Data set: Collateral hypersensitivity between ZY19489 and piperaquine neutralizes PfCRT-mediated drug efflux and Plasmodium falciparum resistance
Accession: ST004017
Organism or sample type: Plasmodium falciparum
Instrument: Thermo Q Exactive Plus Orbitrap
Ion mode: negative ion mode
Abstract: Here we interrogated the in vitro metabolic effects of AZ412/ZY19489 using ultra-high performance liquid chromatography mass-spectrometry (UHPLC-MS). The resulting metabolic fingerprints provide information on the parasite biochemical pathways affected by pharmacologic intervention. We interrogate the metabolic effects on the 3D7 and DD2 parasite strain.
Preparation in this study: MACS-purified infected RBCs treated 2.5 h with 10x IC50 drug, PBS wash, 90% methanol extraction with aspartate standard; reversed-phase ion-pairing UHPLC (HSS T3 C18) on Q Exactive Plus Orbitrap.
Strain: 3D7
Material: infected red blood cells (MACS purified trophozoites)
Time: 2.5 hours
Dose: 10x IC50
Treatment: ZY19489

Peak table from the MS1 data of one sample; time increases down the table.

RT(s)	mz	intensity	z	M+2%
821	161.046	1.8e5	1	-
822	376.138	8.3e4	-	-
822	189.022	7.2e4	-	-
822	227.018	6.5e4	-	-
822	166.997	2.3e5	-	-
822	313.019	1.2e5	-	-
822	258.029	9.6e4	-	-
822	261.021	9.2e4	-	-
822	242.983	7.5e4	-	-
822	260.025	6.6e4	-	-
823	259.025	1.3e5	-	-
823	190.055	7.0e4	-	-
824	143.072	3.4e5	-	-
827	130.051	7.7e4	-	-
827	161.082	3.3e5	1	-
827	202.988	1.9e5	1	-
827	219.088	1.4e5	-	-
827	165.039	8.0e4	-	-
828	133.032	5.4e4	-	-
829	263.035	1.5e5	-	-
829	221.024	8.1e4	1	-
829	299.235	6.6e4	1	-
829	239.035	6.6e4	-	-
829	306.046	5.8e4	-	-
830	173.082	5.3e5	1	-
831	604.072	2.4e5	1	-
831	262.039	2.3e5	-	-
831	587.032	1.5e5	1	-
831	194.031	1.1e5	-	-
831	238.038	8.4e4	-	-
831	157.051	8.1e4	-	-
831	131.014	6.2e4	-	-
833	402.012	1.2e5	-	-
833	219.028	2.0e5	-	-
833	151.020	1.1e5	-	-
833	220.027	9.7e4	-	-
833	150.024	8.8e4	-	-
834	275.018	5.7e5	1	-
835	195.027	1.2e5	-	-
835	203.035	7.4e4	-	-
835	628.059	6.1e4	1	-
835	156.947	5.6e5	-	-
835	218.032	2.5e5	1	-
835	382.102	2.2e5	1	-
835	271.120	2.0e5	1	8
835	217.035	1.3e5	-	-
836	219.088	1.3e5	-	-
836	265.084	7.2e4	-	-
836	179.015	7.0e4	-	-
836	160.936	1.2e5	-	-
836	153.016	9.2e4	-	-
836	152.020	5.7e4	-	-
837	200.954	4.6e5	-	-
838	196.939	5.3e5	-	-
838	214.969	3.8e5	-	-
838	297.135	3.4e5	1	-
838	357.157	2.3e5	1	-
838	147.030	2.2e5	-	-
838	288.968	1.8e5	-	-
838	256.961	1.7e5	-	-
838	287.971	1.2e5	-	-
838	246.956	8.3e4	-	-
838	450.983	8.0e4	-	-
838	273.003	6.4e4	-	-
838	117.020	5.9e4	-	-
838	372.904	5.5e5	-	-
838	548.868	4.1e5	-	-
838	115.004	1.0e5	-	-
838	333.112	8.9e4	-	-
838	244.961	7.7e4	-	-
838	259.058	6.7e4	-	-
838	273.074	6.7e4	-	-
838	189.041	6.2e4	-	-
839	290.969	9.7e4	-	-
839	268.133	8.2e4	-	-
839	339.993	7.3e4	1	-
839	272.975	6.2e4	-	-
839	383.908	5.7e4	-	-
839	258.959	5.6e4	-	-
839	121.030	2.4e5	-	-
839	305.070	1.8e5	2	-
839	724.833	1.8e5	-	-
839	213.973	1.4e5	-	-
839	202.949	1.1e5	-	-
840	350.910	3.4e5	-	-
840	138.971	2.6e5	-	-
840	274.883	2.4e5	-	-
840	224.024	6.9e4	-	-
840	143.072	3.7e5	-	-
840	690.919	2.2e5	-	-
840	533.875	2.2e5	-	-
840	713.842	1.6e5	-	-
840	388.869	1.6e5	-	-
840	350.936	1.4e5	-	-
840	212.978	1.4e5	-	-
840	350.990	1.2e5	-	-
840	369.000	1.2e5	-	-
840	350.853	1.1e5	-	-
840	801.824	9.7e4	-	-
840	633.842	9.5e4	-	-
840	350.972	9.0e4	-	-
840	156.949	9.0e4	-	-
840	544.965	8.4e4	-	-
840	526.912	6.8e4	-	-
840	615.871	6.6e4	-	-
840	466.933	6.4e4	-	-
840	545.860	6.1e4	-	-
840	706.844	5.5e4	-	-
841	174.940	4.1e5	-	-
841	174.962	3.6e5	1	-
841	174.933	3.4e5	-	-
841	209.986	2.7e5	-	-
841	368.936	1.8e5	-	-
841	651.413	1.3e5	-	-
841	943.392	8.7e4	-	-
841	721.824	6.9e4	-	-
841	791.335	5.9e4	2	-
841	879.318	5.7e4	2	-
842	127.577	4.3e5	-	-
842	174.952	3.4e5	3	-
842	714.830	1.9e5	-	-
842	966.797	1.6e5	1	-
842	951.905	1.0e5	-	-
842	465.360	7.1e4	-	-
842	254.104	6.8e4	-	-
842	832.004	6.0e4	-	-
842	285.020	5.4e4	-	-
842	564.833	1.4e5	-	-
842	712.880	1.2e5	-	-
842	802.812	1.0e5	-	-
842	740.798	9.5e4	-	-
842	890.794	9.4e4	-	-
842	703.353	9.0e4	-	-
842	553.342	9.0e4	-	-
842	224.998	7.5e4	-	-
842	378.965	5.8e4	-	-
842	615.370	5.8e4	-	-
843	790.833	5.5e5	-	-
843	614.869	5.3e5	-	-
843	174.960	4.4e5	-	-
843	174.981	3.5e5	-	-
843	626.848	3.4e5	1	-
843	827.378	2.9e5	-	-
843	450.883	2.5e5	1	-
843	710.837	2.3e5	-	-
843	579.798	2.0e5	-	-
843	902.774	1.6e5	-	-
843	174.627	1.6e5	-	-
843	542.858	1.3e5	-	-
843	625.860	1.3e5	-	-
843	755.763	1.1e5	-	-
843	546.944	5.9e4	-	-
843	349.984	5.6e4	-	-
843	214.969	5.1e5	-	-
843	199.957	4.5e5	-	-
843	538.865	4.1e5	1	-
843	739.396	2.1e5	1	-
843	915.360	1.9e5	-	-
843	384.904	1.1e5	-	-
843	186.936	1.1e5	-	-
843	462.862	7.9e4	-	-
843	362.901	6.8e4	-	-
843	359.911	6.8e4	-	-
843	641.325	6.7e4	-	-
843	709.841	6.6e4	-	-
843	477.339	6.2e4	-	-
843	308.979	5.5e4	-	-
844	174.966	1.4e5	-	-
844	174.976	1.1e5	-	-
844	174.946	1.0e5	-	-
844	174.915	7.4e4	-	-
844	174.990	6.2e4	-	-
844	638.827	6.2e4	-	-
845	174.974	2.7e5	-	-
845	274.982	2.6e5	-	-
845	174.894	1.6e5	-	-
845	174.991	6.7e4	-	-
845	810.443	7.4e4	2	-
845	565.321	6.2e4	-	-
846	264.953	2.3e5	-	-
846	174.964	1.2e5	-	-
846	898.426	9.4e4	-	-
846	986.408	8.7e4	-	-
846	350.991	8.2e4	-	-
846	403.833	5.0e5	-	-
846	175.020	1.3e5	-	-
846	588.077	6.6e4	-	-
847	302.046	4.0e5	1	-
847	918.035	3.7e5	1	9
847	166.015	1.6e5	-	-
847	189.077	1.6e5	-	-
847	174.895	1.1e5	-	-
847	478.011	9.3e4	-	-
847	424.050	8.2e4	-	-
847	174.943	8.2e4	-	-
847	480.026	8.1e4	-	-
847	304.062	7.0e4	-	-
849	175.019	7.7e4	-	-
849	246.063	3.4e5	1	-
850	402.996	4.1e5	1	-
